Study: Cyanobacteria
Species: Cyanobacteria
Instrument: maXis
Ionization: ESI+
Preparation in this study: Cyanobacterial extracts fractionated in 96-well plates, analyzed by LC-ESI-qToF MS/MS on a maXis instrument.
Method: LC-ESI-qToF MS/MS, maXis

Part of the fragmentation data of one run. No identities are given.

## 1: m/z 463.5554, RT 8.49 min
461.462 89
460.976 65
449.699 87
442.918 83
434.027 78
433.401 89
431.089 74
419.957 65
399.410 72
399.068 100
395.308 74
389.373 78
287.233 67
279.263 65
265.316 74
200.088 67
175.141 91
170.067 76

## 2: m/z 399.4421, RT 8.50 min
384.422 90
379.382 77
373.338 67
365.229 77
357.216 69
349.132 77
339.353 81
334.230 67
329.316 75
329.207 67
314.026 100
283.325 71
193.119 94
184.932 67

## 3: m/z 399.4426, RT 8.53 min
397.833 86
397.387 65
380.387 51
377.314 82
374.228 90
366.817 100
341.373 71
339.365 71
325.957 75
307.925 76
296.364 88
283.327 86
267.281 94
265.258 96
245.145 73
156.176 75

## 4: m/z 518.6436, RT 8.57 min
516.312 52
515.973 44
515.670 44
515.515 100
515.462 44
507.476 59
498.604 71
498.457 57
492.509 45
410.394 52
408.297 45
395.826 60
390.008 64
298.149 57
298.022 50
263.212 45
244.007 56
235.160 54
227.009 30
152.085 52
129.086 57

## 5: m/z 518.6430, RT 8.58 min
516.549 100
491.426 67
485.402 78
449.978 71
448.022 55
447.411 55
441.409 64
439.250 58
428.813 70
404.256 74
388.338 83
381.384 70
379.128 65
312.997 54
308.994 67
302.900 61
288.997 61
252.930 59
244.002 70
233.148 59
200.992 59
177.030 57

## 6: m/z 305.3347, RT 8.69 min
305.330 100
303.349 10
303.324 8
303.286 5
271.016 9
259.040 8
239.245 6
225.239 9
185.969 6
151.198 5

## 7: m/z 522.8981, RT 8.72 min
522.898 100
521.251 2
520.886 4
519.635 2
457.087 2
455.535 2
454.432 2
447.493 2
440.503 2
422.984 2
417.477 2
411.025 2
385.394 2
384.329 2
321.048 3
301.354 2
298.969 2
289.087 2
276.266 2
268.137 2
219.046 2
184.996 3

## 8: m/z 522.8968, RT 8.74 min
522.896 100
521.364 2
521.119 2
520.878 2
507.596 2
503.603 2
495.077 2
492.680 2
486.507 2
475.144 2
461.497 2
459.477 2
457.372 2
455.234 2
449.258 2
251.154 2
213.210 3
174.995 2
173.176 2
164.170 2
147.108 2
136.161 3

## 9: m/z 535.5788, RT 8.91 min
535.578 100
533.627 6
520.816 7
507.568 16
506.529 11
493.568 7
464.558 6
463.496 7
462.511 6
461.483 7
448.511 6
447.477 22
435.505 9
434.501 22
433.457 11
402.157 7
244.087 6
221.056 7
205.217 8
201.214 7
135.081 7
68.012 7

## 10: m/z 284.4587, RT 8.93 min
223.260 100
208.189 84
202.062 73
111.148 78

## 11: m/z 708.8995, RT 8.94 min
706.856 26
695.721 26
575.491 26
565.477 26
551.818 27
531.574 21
526.137 26
452.552 100
379.464 27
315.271 23
290.364 29
283.339 26
239.088 26
229.267 42
227.246 48
227.082 41
183.195 21
159.052 23
149.181 21
135.086 31
108.023 26
91.028 22

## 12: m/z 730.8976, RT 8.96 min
727.894 47
727.816 34
628.215 19
558.819 22
515.605 24
513.542 19
475.549 30
474.544 100
438.046 25
409.151 18
388.416 22
387.462 40
374.398 17
342.310 28
326.395 20
305.341 20
291.814 22
282.012 22
253.017 19
249.259 22
227.078 37
150.104 20

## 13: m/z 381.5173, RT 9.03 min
379.462 69
379.389 63
335.160 67
321.361 88
228.034 100
227.030 96
225.254 77
176.026 69
149.076 77
135.133 79
108.006 77

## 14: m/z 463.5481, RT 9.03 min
461.534 72
461.486 77
460.432 87
438.468 72
436.204 75
393.352 66
381.372 91
317.172 92
314.185 83
244.030 83
227.039 77
113.000 100

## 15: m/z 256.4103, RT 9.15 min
254.308 63
254.203 62
246.949 87
236.015 78
214.254 100
213.218 62
211.068 73
168.014 70
142.059 83
139.148 63
62.034 60

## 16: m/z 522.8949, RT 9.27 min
522.895 100
520.865 3
520.639 2
509.810 1
508.792 1
504.607 1
486.064 2
455.536 2
454.504 1
452.466 1
370.389 1
325.300 1
321.057 2
233.171 2
222.283 1
211.256 1
200.109 2
185.996 1
183.958 2
178.185 1
162.144 1
159.052 2

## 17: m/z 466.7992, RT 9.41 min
466.799 100
464.053 9
463.556 11
440.269 9
419.419 6
397.319 7
352.040 6
344.132 7
296.123 6
295.100 7
288.289 7
283.337 7
276.813 7
246.234 7
243.059 9
227.085 6
165.201 9
140.151 7

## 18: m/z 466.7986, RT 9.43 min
466.801 100
464.554 6
464.040 6
461.946 6
343.308 7
329.318 7
287.306 7
266.118 6
263.065 6
261.090 7
240.117 7

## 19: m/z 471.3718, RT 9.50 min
469.547 66
468.800 31
427.511 23
405.393 28
370.314 24
362.952 31
315.301 23
287.193 24
286.190 47
271.139 36
268.170 38
267.123 23
227.078 26
213.162 26
205.244 22
197.180 22
174.204 24
172.208 100
136.082 22
117.115 26
116.110 47
102.894 22

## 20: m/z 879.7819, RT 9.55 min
475.369 7
474.375 17
473.371 54
472.376 21
471.373 100
286.196 2
172.213 8

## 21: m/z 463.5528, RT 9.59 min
399.414 88
399.044 98
395.313 80
394.411 76
393.405 84
385.428 96
337.333 78
228.068 74
135.073 100

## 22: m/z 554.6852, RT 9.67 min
554.687 100
552.683 8
552.206 10
552.130 5
551.679 13
551.215 5
543.684 14
536.854 6
499.733 5
428.507 6
421.124 5
417.969 7
384.157 6
363.126 5
271.078 6
266.118 5
227.078 6
202.121 5
201.059 6
199.091 6
166.185 7
144.156 6

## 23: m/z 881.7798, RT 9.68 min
879.973 9
815.981 9
814.042 8
772.447 10
643.257 10
477.363 10
475.369 17
474.375 23
473.371 68
472.371 18
471.373 100
385.234 9
337.121 10
287.199 11
286.189 10
271.127 9
227.078 26
173.216 11
172.214 29
130.063 8
118.118 10
116.116 8

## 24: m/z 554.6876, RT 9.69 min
554.690 100
552.963 7
552.930 7
552.676 12
552.206 10
552.140 5
551.949 6
551.676 11
545.197 6
544.183 8
543.678 8
510.110 6
484.419 6
401.126 5
348.103 6
267.117 5
250.088 5
237.076 5
232.268 5
189.216 5
155.187 6
144.157 7

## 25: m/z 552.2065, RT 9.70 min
550.677 63
549.648 79
549.557 75
544.185 79
543.727 88
543.674 76
532.811 79
528.439 87
524.531 79
514.804 58
504.548 87
481.532 100
421.127 67
408.469 60
406.481 75
298.338 60
283.345 67
271.303 57
252.239 63
243.309 75
227.087 96
94.117 67

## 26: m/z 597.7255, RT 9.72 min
597.731 100
595.725 36
589.708 8
565.182 7
557.197 8
527.627 7
509.176 7
488.588 6
465.480 9
462.390 7
375.414 7
363.126 9
336.966 6
327.038 7
309.081 6
301.263 9
265.325 8
227.082 10
179.157 7
178.149 46
161.188 8
159.057 9

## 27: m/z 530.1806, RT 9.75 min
527.703 93
527.626 100
527.147 34
522.669 44
522.152 63
521.682 35
521.651 38
519.689 53
500.392 35
489.527 37
469.384 35
465.082 39
463.140 31
436.153 36
395.453 52
334.142 34
330.080 43
328.116 42
287.327 46
251.205 30
233.104 37
188.217 43

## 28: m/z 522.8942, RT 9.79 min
520.766 100
520.572 72
519.772 56
503.480 63
488.506 73
477.451 62
459.105 62
458.014 63
456.023 89
455.471 59
454.343 59
449.532 56
427.315 56
407.353 63
399.405 68
373.348 72
355.864 65
320.987 68
314.281 58
192.138 59
173.135 59
166.153 68

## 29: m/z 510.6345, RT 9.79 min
509.058 12
508.763 100
508.720 21
508.521 23
508.046 13
507.511 12
499.517 27
473.271 32
472.276 14
471.278 30
465.514 12
435.369 12
373.838 16
372.291 11
371.294 12
269.338 14
254.234 15
227.035 12
177.180 14
172.175 12
144.124 11
133.132 14

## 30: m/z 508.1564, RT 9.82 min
506.447 63
505.724 100
469.495 85
464.689 68
463.332 67
460.407 88
455.969 68
449.947 65
441.508 85
441.449 65
423.270 62
374.354 60
373.330 63
373.242 67
353.355 70
331.193 73
319.248 73
306.989 62
295.113 67
292.330 83
210.195 77
166.145 62

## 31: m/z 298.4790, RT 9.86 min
296.322 64
283.343 60
263.314 69
254.216 67
247.754 54
246.730 66
245.217 70
242.147 79
233.114 75
232.224 64
231.228 66
228.082 72
227.078 46
223.227 60
200.202 84
195.210 75
185.001 70
159.053 100

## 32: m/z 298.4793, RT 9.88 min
283.337 66
265.326 64
247.303 84
231.119 84
190.015 86
185.991 100
171.838 64
157.188 73
114.091 91

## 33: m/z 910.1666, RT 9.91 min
910.162 100
907.242 9
906.265 9
822.610 7
799.386 8
771.296 11
767.323 7
704.098 6
626.719 6
527.636 8
496.593 6
474.533 7
465.477 6
415.430 8
403.147 7
363.135 15
311.014 7
282.095 7
273.133 9
227.081 25
217.054 8
159.054 6

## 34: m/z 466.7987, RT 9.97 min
464.525 27
464.493 43
464.421 26
463.997 100
463.478 25
454.428 28
399.390 21
373.395 33
342.073 30
333.003 32
329.060 26
317.352 23
266.091 28
265.053 30
227.083 25
201.199 25
172.188 55
116.111 35

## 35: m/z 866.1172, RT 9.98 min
863.877 82
824.220 56
800.176 69
595.717 66
583.108 82
517.601 53
516.533 61
513.049 52
480.760 55
471.300 52
455.375 58
435.088 55
393.418 54
367.266 53
338.409 52
284.095 55
263.200 56
235.091 56
228.048 55
227.046 100
219.169 60
123.995 56

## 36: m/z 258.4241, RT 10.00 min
256.169 70
247.253 72
225.232 100
201.248 96
185.054 84

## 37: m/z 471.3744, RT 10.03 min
469.538 58
469.426 37
469.344 29
469.034 20
468.935 27
456.429 21
453.454 20
441.384 24
399.267 20
345.422 21
337.021 21
286.121 32
271.055 30
270.091 26
269.944 29
268.099 21
266.045 23
251.057 22
239.232 21
174.166 22
172.165 100
116.084 40

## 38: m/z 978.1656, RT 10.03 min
912.095 12
910.827 10
839.057 13
771.077 16
703.065 12
688.900 11
588.338 11
527.479 43
526.474 100
431.047 15
414.342 10
363.041 14
362.809 10
342.257 11
337.021 10
295.024 12
266.038 10
244.006 11
229.027 15
227.016 32
223.196 10
110.059 10

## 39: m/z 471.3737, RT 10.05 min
469.745 21
469.576 48
469.479 100
468.487 25
441.449 21
405.060 23
377.365 21
344.115 32
289.943 24
286.152 77
280.223 21
266.072 22
249.171 24
231.174 24
201.038 23
174.172 21
173.184 39
172.182 99
166.155 29
130.121 26
129.104 21
116.102 48

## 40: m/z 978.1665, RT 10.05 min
943.748 10
607.153 10
567.104 14
544.450 12
528.542 20
527.543 30
526.540 100
442.474 11
380.079 11
368.137 10
363.074 11
345.168 11
324.328 10
296.079 13
295.069 12
282.055 10
227.041 31
217.132 11
209.126 11
202.130 10
201.034 11
159.025 11

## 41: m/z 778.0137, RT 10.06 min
746.775 30
707.792 26
644.099 28
641.154 44
616.994 30
508.060 31
505.147 30
448.090 28
427.464 28
421.413 30
415.945 26
363.077 26
302.279 32
301.301 36
289.035 26
227.041 100
223.092 27
214.239 34
184.970 26
159.026 28
133.142 27
131.042 26

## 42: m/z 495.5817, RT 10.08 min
495.582 100
492.830 5
479.675 2
479.100 3
455.387 2
433.970 2
429.298 3
413.498 2
409.699 2
363.132 4
295.130 3
290.079 2
275.321 2
273.831 2
261.325 2
228.076 2
227.079 19
165.109 3
161.185 3
159.054 2
138.173 2
129.886 2

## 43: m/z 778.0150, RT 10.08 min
778.015 100
674.956 8
574.169 8
555.475 8
470.186 8
463.474 8
423.168 8
414.486 8
413.500 17
372.341 8
363.129 8
353.370 12
311.017 9
303.358 13
299.179 8
298.195 9
272.867 9
251.227 11
243.077 9
227.079 25
187.230 9
134.059 9

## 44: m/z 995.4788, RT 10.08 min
912.657 6
728.146 5
658.958 5
567.221 5
555.330 6
549.633 6
526.626 14
524.904 7
523.964 6
523.902 37
522.894 100
499.190 7
492.212 6
487.592 6
426.482 5
424.258 6
331.003 6
298.192 5
261.905 6
245.061 5
243.062 9
227.075 12

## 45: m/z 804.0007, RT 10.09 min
804.012 3
733.987 3
600.208 3
567.210 3
538.230 3
518.682 3
499.184 3
467.570 3
441.512 3
415.504 6
414.507 43
413.501 100
301.315 10
289.090 3
272.328 3
257.150 3
228.284 3
227.082 5
206.241 4
202.181 3
201.070 3
171.103 3

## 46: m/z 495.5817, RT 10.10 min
495.581 100
493.821 5
493.596 4
492.830 4
492.671 3
492.562 4
457.389 4
416.433 5
413.506 4
363.122 9
333.906 5
318.136 3
309.205 3
293.127 4
232.261 4
228.079 4
227.079 19
215.176 4
179.081 4
176.084 4
159.059 7
107.012 5

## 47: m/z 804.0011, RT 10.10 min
767.455 3
669.590 3
669.343 3
554.734 3
524.523 3
480.835 3
465.503 3
431.528 3
415.510 8
414.505 27
413.500 100
363.133 4
331.010 3
301.310 11
287.330 3
257.122 3
227.081 6
179.133 3
171.104 3
164.198 2
159.072 3
159.053 3

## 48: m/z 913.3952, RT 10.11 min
911.165 6
910.163 9
876.747 6
851.291 6
765.846 5
524.947 5
524.904 19
523.896 45
522.958 7
522.893 100
520.874 5
483.588 5
431.156 5
413.499 6
405.352 6
380.131 6
363.145 5
273.298 5
229.084 5
227.077 6
170.139 6
150.184 6

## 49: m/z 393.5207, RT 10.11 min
391.462 9
391.426 9
391.367 13
335.030 10
261.293 8
256.117 9
241.040 9
200.179 8
175.088 9
168.133 9
167.128 26
150.138 9
150.108 13
149.108 100

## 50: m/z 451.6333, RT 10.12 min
449.695 26
449.541 19
434.509 19
432.524 26
429.249 25
419.488 21
414.482 20
413.500 100
413.316 17
386.470 19
385.398 22
365.321 18
306.242 24
301.306 18
236.217 19
159.057 23

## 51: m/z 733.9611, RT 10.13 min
733.957 100
731.812 9
699.859 8
683.649 9
586.028 10
567.561 7
533.131 7
532.731 7
513.655 6
475.174 7
465.483 8
465.172 7
441.435 9
431.156 12
395.469 7
380.123 8
365.355 10
342.406 9
227.077 19
217.221 8
183.160 8
159.060 7

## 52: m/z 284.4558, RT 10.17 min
282.339 59
281.758 56
254.883 68
239.276 73
217.203 55
180.215 100
159.052 62
141.152 70
135.083 68
45.066 73

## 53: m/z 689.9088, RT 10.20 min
689.905 100
688.335 11
687.927 10
598.732 10
557.090 10
555.397 12
530.680 11
528.623 11
524.901 11
520.125 11
485.073 9
431.158 10
421.125 11
419.166 11
367.134 11
363.141 14
334.280 9
284.215 10
227.080 10
217.046 10
159.058 11
130.059 10

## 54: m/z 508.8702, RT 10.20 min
508.869 100
505.792 6
496.606 6
490.091 7
471.376 13
443.138 7
442.142 6
441.539 14
439.489 7
435.464 6
421.450 8
381.428 7
375.385 6
372.380 8
371.373 10
314.332 7
276.277 7
231.122 7
227.081 13
188.206 9
144.156 9
111.106 8

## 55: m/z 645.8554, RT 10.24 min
643.669 54
642.647 98
607.096 64
600.714 45
581.499 49
531.122 45
513.023 45
507.306 63
493.075 49
459.435 45
448.059 51
445.019 56
443.183 49
442.048 59
441.114 65
337.068 45
306.996 44
289.023 46
244.024 45
243.017 49
227.027 100
159.014 56

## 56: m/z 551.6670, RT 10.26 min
549.483 66
543.561 38
534.701 49
533.690 69
532.686 100
519.024 45
518.522 40
514.699 36
503.428 38
481.432 51
417.405 44
414.418 35
413.313 35
405.066 35
403.066 36
373.034 59
363.057 44
347.104 36
323.025 37
227.035 64
166.149 39
159.019 38

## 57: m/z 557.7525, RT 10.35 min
556.064 98
555.573 93
555.082 71
514.570 52
489.480 44
470.401 54
443.048 46
439.449 44
431.076 49
382.439 55
360.024 52
355.024 44
353.024 63
329.236 49
287.150 58
283.000 62
266.066 67
248.019 50
244.030 82
232.225 67
227.029 100
162.993 48

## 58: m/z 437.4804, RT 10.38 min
437.474 57
435.515 56
435.427 32
374.810 44
371.306 100
359.363 63
313.180 58
301.296 52
301.092 54
227.036 51

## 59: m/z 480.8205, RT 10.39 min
478.653 30
478.552 27
444.537 28
441.538 100
441.370 30
439.395 31
413.468 30
411.480 26
401.418 28
391.095 30
349.386 40
327.251 33
326.395 27
323.368 26
289.338 38
255.278 32
250.081 28
232.252 34
224.038 35
206.094 29
188.205 27
174.169 28

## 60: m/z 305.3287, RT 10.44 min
305.329 100
303.310 5
202.991 5
188.862 7
